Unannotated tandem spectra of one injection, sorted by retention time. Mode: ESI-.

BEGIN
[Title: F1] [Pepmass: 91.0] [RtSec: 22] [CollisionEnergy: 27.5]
Mass	int
59.0	50
71.0	66
88.9	48
91.0	1000
END

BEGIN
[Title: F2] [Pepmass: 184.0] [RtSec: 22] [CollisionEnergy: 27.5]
Mass	int
57.0	82
68.7	119
73.0	31
89.0	805
92.1	51
93.2	192
96.8	89
101.0	115
109.0	36
113.1	122
117.1	49
119.2	22
120.9	43
123.1	24
124.1	44
129.7	24
137.0	32
139.0	886
140.0	250
141.2	100
144.9	75
155.1	21
155.7	63
165.0	1000
166.0	122
167.1	54
168.1	28
175.9	43
END

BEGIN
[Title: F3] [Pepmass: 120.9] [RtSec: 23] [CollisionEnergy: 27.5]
Mass	int
77.0	37
120.9	1000
END

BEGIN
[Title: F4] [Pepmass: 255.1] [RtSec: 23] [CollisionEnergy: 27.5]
Mass	int
101.9	12
110.6	17
135.2	28
161.2	27
168.9	17
192.0	20
194.0	48
195.0	62
197.0	58
209.1	19
210.9	161
212.4	16
226.1	55
227.2	17
233.7	32
235.0	11
235.8	120
236.9	1000
237.9	39
241.0	17
246.4	78
255.1	176
END

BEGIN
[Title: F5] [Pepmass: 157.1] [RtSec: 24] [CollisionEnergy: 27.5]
Mass	int
94.9	16
97.0	6
98.0	13
101.0	14
112.1	20
113.0	93
113.9	16
117.0	6
126.9	5
138.0	6
139.0	80
157.1	1000
END

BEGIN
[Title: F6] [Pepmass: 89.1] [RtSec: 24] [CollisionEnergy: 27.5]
Mass	int
88.9	1000
END

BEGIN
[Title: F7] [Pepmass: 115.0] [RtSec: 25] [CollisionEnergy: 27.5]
Mass	int
71.0	17
97.0	18
115.0	1000
END

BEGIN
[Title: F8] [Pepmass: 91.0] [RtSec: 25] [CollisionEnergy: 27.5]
Mass	int
58.9	44
71.0	69
89.0	66
90.9	1000
END

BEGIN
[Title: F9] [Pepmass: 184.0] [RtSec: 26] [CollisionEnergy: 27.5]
Mass	int
57.0	118
69.0	42
84.9	20
87.2	66
88.9	807
92.0	32
93.2	40
96.9	31
100.9	26
109.1	300
111.0	139
121.0	20
123.1	82
125.0	66
126.3	113
127.0	24
133.0	43
139.1	1000
140.0	95
141.2	254
147.0	101
151.0	66
152.9	43
155.2	48
157.2	37
164.9	612
168.0	50
END

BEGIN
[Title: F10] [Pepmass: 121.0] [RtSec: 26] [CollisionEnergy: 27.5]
Mass	int
77.1	31
93.1	12
101.1	16
120.9	1000
END

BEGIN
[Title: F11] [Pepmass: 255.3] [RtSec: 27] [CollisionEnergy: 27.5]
Mass	int
120.8	15
167.2	19
179.0	12
192.2	24
192.9	11
195.1	48
195.8	93
197.1	14
199.1	15
209.4	19
211.0	117
212.0	28
228.3	17
232.6	78
233.4	56
236.9	1000
238.0	149
239.2	18
246.0	32
246.8	42
255.1	214
END

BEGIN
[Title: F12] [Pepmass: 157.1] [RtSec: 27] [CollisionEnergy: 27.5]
Mass	int
59.1	10
71.2	21
101.1	6
110.0	6
111.3	13
112.3	23
113.1	43
114.0	6
128.9	9
139.0	32
157.0	1000
END

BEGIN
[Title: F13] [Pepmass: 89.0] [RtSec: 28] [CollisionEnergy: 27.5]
Mass	int
88.1	41
88.9	1000
END

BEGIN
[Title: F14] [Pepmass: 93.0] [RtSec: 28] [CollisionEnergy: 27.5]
Mass	int
92.9	1000
END

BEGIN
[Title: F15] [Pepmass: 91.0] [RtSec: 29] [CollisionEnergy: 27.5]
Mass	int
59.0	50
61.0	5
71.0	73
89.0	49
90.9	1000
END

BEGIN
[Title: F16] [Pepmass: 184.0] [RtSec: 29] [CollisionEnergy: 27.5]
Mass	int
56.8	40
69.0	101
73.8	30
86.2	47
88.9	542
89.6	12
92.1	89
97.1	124
101.0	66
101.9	32
104.9	46
108.7	48
110.8	45
112.8	22
121.0	42
122.8	68
125.0	221
126.0	22
132.2	19
133.0	27
137.1	27
139.1	798
141.0	381
153.1	147
155.2	37
163.2	11
165.1	1000
166.0	111
END

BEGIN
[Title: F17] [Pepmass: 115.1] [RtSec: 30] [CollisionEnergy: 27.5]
Mass	int
71.0	15
97.0	13
115.0	1000
END

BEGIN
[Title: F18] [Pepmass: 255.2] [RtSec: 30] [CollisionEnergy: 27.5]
Mass	int
95.2	95
101.2	25
124.9	13
168.2	24
171.0	14
183.1	13
193.9	11
198.9	11
209.1	20
211.1	73
213.1	36
214.1	13
226.3	48
235.9	68
236.9	1000
237.9	173
242.8	63
245.3	67
247.0	84
255.1	354
END

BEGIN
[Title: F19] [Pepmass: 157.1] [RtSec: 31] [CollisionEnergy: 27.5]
Mass	int
92.0	5
95.1	7
99.0	9
101.0	17
110.9	26
113.0	72
115.0	7
128.0	7
139.2	39
157.0	1000
END

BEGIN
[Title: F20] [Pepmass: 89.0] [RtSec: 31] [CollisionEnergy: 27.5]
Mass	int
88.0	50
89.0	1000
END

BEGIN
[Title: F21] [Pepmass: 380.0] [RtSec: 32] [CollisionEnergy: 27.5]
Mass	int
158.9	142
177.0	25
180.9	23
184.1	12
263.9	38
279.0	17
282.0	1000
283.0	133
292.1	32
317.0	10
318.9	12
335.1	12
336.0	150
344.2	15
361.0	12
362.0	141
363.1	21
END

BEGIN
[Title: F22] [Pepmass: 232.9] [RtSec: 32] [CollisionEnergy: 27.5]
Mass	int
127.0	31
145.0	1000
171.0	179
214.9	62
END

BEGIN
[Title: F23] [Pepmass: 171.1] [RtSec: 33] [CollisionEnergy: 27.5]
Mass	int
127.0	1000
171.1	29
END

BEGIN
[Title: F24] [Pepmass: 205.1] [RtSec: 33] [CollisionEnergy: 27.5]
Mass	int
125.0	1000
126.0	25
143.0	20
144.9	38
160.1	15
161.0	63
186.9	798
188.1	28
205.0	12
END

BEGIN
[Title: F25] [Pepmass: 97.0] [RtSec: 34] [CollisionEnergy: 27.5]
Mass	int
79.0	11
97.0	1000
END

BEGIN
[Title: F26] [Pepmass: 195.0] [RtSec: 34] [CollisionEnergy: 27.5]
Mass	int
96.9	90
177.0	1000
END

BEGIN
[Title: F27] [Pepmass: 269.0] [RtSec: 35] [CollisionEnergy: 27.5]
Mass	int
96.9	30
170.9	1000
176.9	14
251.0	46
END

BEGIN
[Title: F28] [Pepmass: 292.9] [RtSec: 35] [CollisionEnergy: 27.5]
Mass	int
195.0	1000
END

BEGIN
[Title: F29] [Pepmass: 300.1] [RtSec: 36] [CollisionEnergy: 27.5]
Mass	int
96.9	502
138.9	10
154.1	11
166.1	24
180.9	27
184.1	85
198.9	1000
201.0	57
201.9	16
264.1	129
282.0	820
END

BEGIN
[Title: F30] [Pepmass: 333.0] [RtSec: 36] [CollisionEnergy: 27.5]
Mass	int
152.9	1000
154.0	15
171.0	23
241.0	602
242.0	24
END

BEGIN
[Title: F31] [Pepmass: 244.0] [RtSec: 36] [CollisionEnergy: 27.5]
Mass	int
96.9	1000
145.1	18
146.0	860
168.1	35
180.3	30
181.8	974
196.7	11
197.7	35
199.4	726
END

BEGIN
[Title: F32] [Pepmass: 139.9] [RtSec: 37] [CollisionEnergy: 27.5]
Mass	int
78.9	1000
139.9	425
END

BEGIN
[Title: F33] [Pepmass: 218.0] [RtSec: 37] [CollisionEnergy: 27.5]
Mass	int
168.1	1000
END

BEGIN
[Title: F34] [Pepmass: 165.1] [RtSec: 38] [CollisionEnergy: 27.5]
Mass	int
57.0	20
74.9	72
85.0	26
87.0	12
99.0	25
100.9	13
119.0	13
128.9	353
146.9	1000
164.9	110
END

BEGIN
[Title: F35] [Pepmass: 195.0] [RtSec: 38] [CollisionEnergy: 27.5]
Mass	int
75.0	25
86.9	10
99.0	51
129.0	1000
158.9	171
177.0	357
END

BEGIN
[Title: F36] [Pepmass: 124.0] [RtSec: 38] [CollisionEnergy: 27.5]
Mass	int
124.1	1000
END

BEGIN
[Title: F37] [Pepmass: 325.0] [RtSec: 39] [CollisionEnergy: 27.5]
Mass	int
127.1	40
145.0	1000
179.0	106
214.0	19
END

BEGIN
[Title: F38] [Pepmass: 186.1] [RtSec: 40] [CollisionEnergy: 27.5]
Mass	int
87.9	52
89.0	97
89.9	55
91.0	183
92.1	250
93.0	130
94.0	57
103.9	67
110.3	46
116.0	147
116.9	94
117.9	88
122.0	132
123.0	145
124.0	417
125.0	78
135.0	103
135.9	66
140.9	52
146.0	123
147.1	521
148.1	438
148.9	168
154.0	47
155.0	98
165.9	441
167.0	1000
168.0	615
END

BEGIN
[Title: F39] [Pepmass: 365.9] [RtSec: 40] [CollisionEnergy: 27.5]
Mass	int
113.1	33
131.0	31
143.0	44
160.9	39
178.9	1000
180.0	31
183.2	37
184.0	53
185.1	218
186.1	127
214.1	64
246.1	66
266.0	37
275.0	46
276.0	78
279.9	100
281.0	150
282.0	36
302.9	70
303.9	42
306.2	92
309.0	87
310.9	154
321.0	135
321.8	43
327.0	33
347.1	70
348.4	45
END

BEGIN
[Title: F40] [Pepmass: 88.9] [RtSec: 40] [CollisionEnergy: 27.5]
Mass	int
59.0	74
70.9	110
89.0	1000
END

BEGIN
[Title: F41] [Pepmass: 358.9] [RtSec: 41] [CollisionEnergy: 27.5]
Mass	int
130.7	37
167.1	162
168.1	222
170.9	52
172.0	46
173.2	154
179.1	96
194.9	57
209.0	41
220.9	296
237.1	61
242.0	68
244.0	28
248.8	48
269.1	31
272.9	332
273.9	1000
275.0	171
276.0	105
283.0	43
289.0	174
295.0	43
297.0	42
298.0	31
314.2	120
314.9	132
339.9	43
341.0	69
END

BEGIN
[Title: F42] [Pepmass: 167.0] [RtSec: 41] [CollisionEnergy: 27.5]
Mass	int
96.0	6
123.0	14
124.0	409
125.0	11
166.9	1000
END

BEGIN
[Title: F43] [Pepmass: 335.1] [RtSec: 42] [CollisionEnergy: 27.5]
Mass	int
166.9	1000
END

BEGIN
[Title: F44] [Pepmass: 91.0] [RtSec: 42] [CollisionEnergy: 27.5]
Mass	int
59.0	20
71.0	29
89.1	21
91.1	1000
END

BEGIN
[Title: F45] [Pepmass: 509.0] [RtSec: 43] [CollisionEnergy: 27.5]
Mass	int
167.0	1000
END

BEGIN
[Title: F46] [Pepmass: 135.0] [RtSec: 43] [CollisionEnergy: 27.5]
Mass	int
91.0	1000
134.9	48
END

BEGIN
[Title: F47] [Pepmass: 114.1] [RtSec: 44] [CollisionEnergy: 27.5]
Mass	int
113.9	1000
END

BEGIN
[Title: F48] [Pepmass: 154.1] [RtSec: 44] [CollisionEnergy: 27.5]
Mass	int
72.0	6
93.0	16
108.1	7
109.0	23
110.0	18
118.0	10
136.0	217
137.1	216
154.0	1000
END

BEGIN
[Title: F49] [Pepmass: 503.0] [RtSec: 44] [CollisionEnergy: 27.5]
Mass	int
161.0	80
178.9	136
221.1	213
262.2	12
263.0	145
280.3	47
281.1	260
323.2	10
341.0	137
400.9	25
425.0	1000
442.9	67
467.0	33
484.3	52
484.9	606
END

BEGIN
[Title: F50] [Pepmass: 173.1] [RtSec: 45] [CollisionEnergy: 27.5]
Mass	int
128.9	11
131.0	1000
156.0	135
173.1	11
END

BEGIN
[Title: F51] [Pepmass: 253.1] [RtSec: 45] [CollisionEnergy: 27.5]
Mass	int
85.0	17
87.0	47
88.9	254
91.1	100
97.1	14
99.0	13
100.9	380
106.8	21
112.9	269
119.0	309
124.1	15
125.0	33
130.9	143
143.1	386
148.9	61
150.9	114
161.0	481
179.0	1000
END

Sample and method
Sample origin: Rattus norvegicus
Mass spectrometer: Thermo Q Exactive Orbitrap
Method: negative mode, reversed phase C18-PFP
Material: brain tissue
Sample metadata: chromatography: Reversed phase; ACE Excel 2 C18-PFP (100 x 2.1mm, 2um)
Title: Cocaine administration and withdrawal
Repository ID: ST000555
